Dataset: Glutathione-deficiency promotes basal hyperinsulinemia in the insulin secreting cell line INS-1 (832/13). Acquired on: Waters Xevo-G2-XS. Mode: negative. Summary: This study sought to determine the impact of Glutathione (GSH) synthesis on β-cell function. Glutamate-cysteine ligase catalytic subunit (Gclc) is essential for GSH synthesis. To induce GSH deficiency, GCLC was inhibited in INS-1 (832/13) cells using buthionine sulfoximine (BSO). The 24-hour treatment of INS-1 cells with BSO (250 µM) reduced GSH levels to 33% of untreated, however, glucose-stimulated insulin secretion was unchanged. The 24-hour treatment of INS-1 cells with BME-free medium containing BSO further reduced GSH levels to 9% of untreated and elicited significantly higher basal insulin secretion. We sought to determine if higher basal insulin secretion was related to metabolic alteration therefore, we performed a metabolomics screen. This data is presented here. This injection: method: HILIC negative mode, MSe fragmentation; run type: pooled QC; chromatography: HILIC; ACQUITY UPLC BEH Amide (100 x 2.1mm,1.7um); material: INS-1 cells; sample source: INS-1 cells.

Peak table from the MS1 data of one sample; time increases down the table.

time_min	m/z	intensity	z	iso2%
0.07	298.154	4.7e3	-	-
0.12	269.246	9.9e3	-	-
0.12	313.171	4.7e3	-	-
0.12	276.944	3.6e3	-	-
0.14	257.241	5.5e3	-	-
0.14	253.217	4.8e3	-	-
0.17	593.161	4.8e3	1	-
0.17	397.104	4.3e3	-	-
0.17	262.924	2.8e3	-	-
0.19	265.146	1.8e4	-	-
0.21	305.080	1.3e4	1	-
0.21	121.028	6.9e3	1	-
0.23	501.132	6.9e3	1	-
0.24	162.961	2.6e3	-	-
0.24	262.927	2.6e3	-	-
0.26	176.928	5.3e3	-	-
0.26	280.996	4.8e3	-	-
0.28	197.093	2.4e3	-	-
0.29	285.269	4.2e3	-	-
0.29	235.074	4.2e3	-	-
0.29	226.055	2.9e3	-	-
0.33	276.944	3.8e3	-	-
0.33	342.994	2.9e3	-	-
0.38	478.201	6.0e4	-	-
0.38	168.988	2.1e4	-	-
0.38	509.331	2.0e4	-	-
0.38	725.426	4.4e3	-	-
0.40	363.255	1.8e4	-	-
0.40	1165.683	1.7e4	-	-
0.40	201.021	1.4e4	-	-
0.41	79.956	1.3e4	-	-
0.41	171.138	9.8e3	-	-
0.41	405.223	9.7e3	-	-
0.41	377.270	8.6e3	-	-
0.41	98.953	6.1e3	-	-
0.43	182.011	1.2e4	-	-
0.43	156.013	7.4e3	-	-
0.45	537.264	7.6e3	-	-
0.47	230.012	6.8e4	-	-
0.47	185.008	6.3e4	-	-
0.47	170.004	2.4e4	-	-
0.48	711.448	6.6e4	-	-
0.48	365.140	3.4e4	-	-
0.48	451.199	1.9e4	-	-
0.50	709.431	6.4e4	1	-
0.50	521.269	3.1e4	-	-
0.50	497.291	1.8e4	-	-
0.52	299.027	6.6e4	-	-
0.52	207.139	4.3e4	-	-
0.52	357.014	2.4e4	-	-
0.52	644.316	1.9e4	-	-
0.55	295.264	3.2e4	-	-
0.55	96.960	1.9e4	-	-
0.56	435.242	3.4e4	-	-
0.56	501.311	2.6e4	-	-
0.56	193.087	2.2e4	-	-
0.58	489.274	6.0e4	-	-
0.58	144.044	5.9e4	-	-
0.58	185.154	5.3e4	-	-
0.58	158.061	4.4e4	-	-
0.58	119.975	3.6e4	-	-
0.58	99.924	9.1e3	-	-
0.60	307.263	5.9e4	-	-
0.60	312.300	2.8e4	-	-
0.60	888.612	8.3e3	-	-
0.61	753.471	3.8e4	-	-
0.61	714.441	2.2e4	-	-
0.61	491.275	1.8e4	-	-
0.61	689.438	1.7e4	-	-
0.61	1123.755	1.3e4	-	-
0.63	904.492	5.6e4	1	-
0.63	881.509	1.2e4	-	-
0.63	1047.731	6.2e3	-	-
0.65	589.514	4.3e4	-	-
0.65	267.231	4.0e4	-	-
0.65	587.499	3.4e4	-	-
0.65	180.032	2.9e4	-	-
0.67	559.467	3.9e4	1	-
0.67	557.451	3.4e4	-	-
0.67	531.437	2.2e4	-	-
0.67	383.316	1.5e4	-	-
0.67	222.043	1.4e4	-	-
0.67	115.074	1.1e4	-	-
0.67	605.453	8.7e3	-	-
0.68	505.419	6.0e4	1	-
0.68	337.235	5.3e4	1	-
0.68	367.145	5.2e4	-	-
0.68	499.361	3.9e4	1	-
0.68	355.280	2.3e4	-	-
0.68	187.096	1.6e4	-	-
0.68	135.970	7.0e3	-	-
0.68	529.420	6.3e3	-	-
0.68	114.934	5.0e3	-	-
0.70	675.536	6.6e4	1	27
0.70	148.039	5.0e4	-	-
0.70	341.269	3.6e4	-	-
0.70	369.300	2.9e4	-	-
0.70	397.330	2.4e4	-	-
0.70	358.153	2.1e4	-	-
0.70	803.515	1.5e4	-	-
0.70	683.501	1.2e4	-	-
0.72	319.225	3.2e4	-	-
0.72	399.310	2.2e4	-	-
0.73	693.466	7.4e4	-	-
0.73	705.471	3.0e4	1	-
0.73	439.379	2.9e4	-	-
0.73	425.361	2.7e4	-	-
0.73	495.435	1.8e4	-	-
0.75	695.468	7.0e4	-	-
0.75	315.253	6.1e4	-	-
0.75	849.569	6.0e4	-	-
0.75	848.558	6.0e4	-	-
0.75	862.564	5.3e4	1	-
0.75	808.575	4.7e4	-	-
0.75	920.637	4.5e4	-	-
0.75	918.625	4.4e4	-	-
0.75	888.581	3.4e4	1	-
0.75	694.477	3.2e4	-	-
0.75	669.448	2.5e4	-	-
0.75	930.709	2.1e4	-	-
0.75	445.271	1.8e4	-	-
0.75	384.316	1.0e4	-	-
0.77	754.536	7.0e4	-	-
0.77	710.478	6.7e4	-	-
0.77	255.084	6.0e4	-	-
0.77	673.478	4.1e4	1	-
0.77	643.428	2.0e4	-	-
0.77	659.466	1.2e4	-	-
0.77	684.464	9.9e3	-	-
0.79	702.506	5.7e4	-	-
0.79	686.476	4.8e4	1	-
0.79	645.449	3.2e4	1	-
0.79	662.478	1.7e4	1	-
0.79	1062.813	7.5e3	-	-
0.80	908.632	9.4e3	-	-
0.80	1038.810	5.2e3	-	-
0.82	951.693	2.6e4	-	-
0.82	143.228	2.2e4	-	-
0.82	340.203	1.1e4	-	-
0.82	135.970	6.5e3	-	-
0.82	316.083	6.1e3	-	-
0.82	280.235	5.1e3	-	-
0.82	1088.827	4.7e3	1	-
0.82	984.768	4.0e3	-	-
0.82	346.973	4.0e3	-	-
0.82	311.292	3.7e3	-	-
0.82	1010.778	3.2e3	-	-
0.82	1056.727	3.2e3	-	-
0.82	513.302	3.1e3	-	-
0.82	802.849	3.0e3	-	-
0.82	367.218	2.5e3	-	-
0.84	256.237	5.2e4	-	-
0.84	171.137	4.8e4	-	-
0.84	129.090	2.5e4	-	-
0.84	158.060	1.2e4	-	-
0.84	1012.798	9.6e3	1	-
0.84	1040.829	8.5e3	1	-
0.84	268.095	6.6e3	-	-
0.84	201.113	5.5e3	-	-
0.84	341.196	5.2e3	-	-
0.84	167.977	5.0e3	-	-
0.84	1066.835	4.3e3	-	-
0.84	298.156	4.1e3	-	-
0.84	119.975	3.4e3	-	-
0.84	1034.778	2.9e3	-	-
0.85	716.796	2.7e4	-	-
0.85	1014.810	1.2e4	1	-
0.85	986.786	8.6e3	1	-
0.85	241.216	7.2e3	-	-
0.85	351.249	5.8e3	-	-
0.85	237.090	5.1e3	-	-
0.85	1086.809	3.3e3	-	-
0.87	776.830	2.4e4	-	-
0.87	249.112	1.3e4	-	-
0.87	181.994	1.3e4	-	-
0.87	986.777	8.5e3	1	-
0.87	242.101	4.3e3	-	-
0.87	178.842	3.5e3	-	-
0.87	300.261	3.1e3	-	-
0.89	822.546	6.5e4	-	-
0.89	888.667	2.2e4	1	-
0.89	914.684	1.4e4	1	-
0.89	938.681	1.2e4	1	-
0.89	239.125	8.0e3	-	-
0.89	965.703	5.3e3	-	-
0.89	149.042	3.6e3	-	-
0.91	735.490	1.4e4	-	-
0.91	783.521	1.3e4	-	-
0.91	704.517	7.2e3	-	-
0.91	675.534	7.0e3	-	-
0.91	232.922	5.3e3	-	-
0.91	193.088	3.7e3	-	-
0.91	233.153	3.0e3	-	-
0.91	717.010	2.9e3	-	-
0.92	256.233	4.8e4	-	-
0.92	229.038	1.9e4	-	-
0.92	785.536	9.7e3	-	-
0.92	158.938	6.7e3	-	-
0.92	183.101	4.8e3	-	-
0.92	159.101	2.9e3	-	-
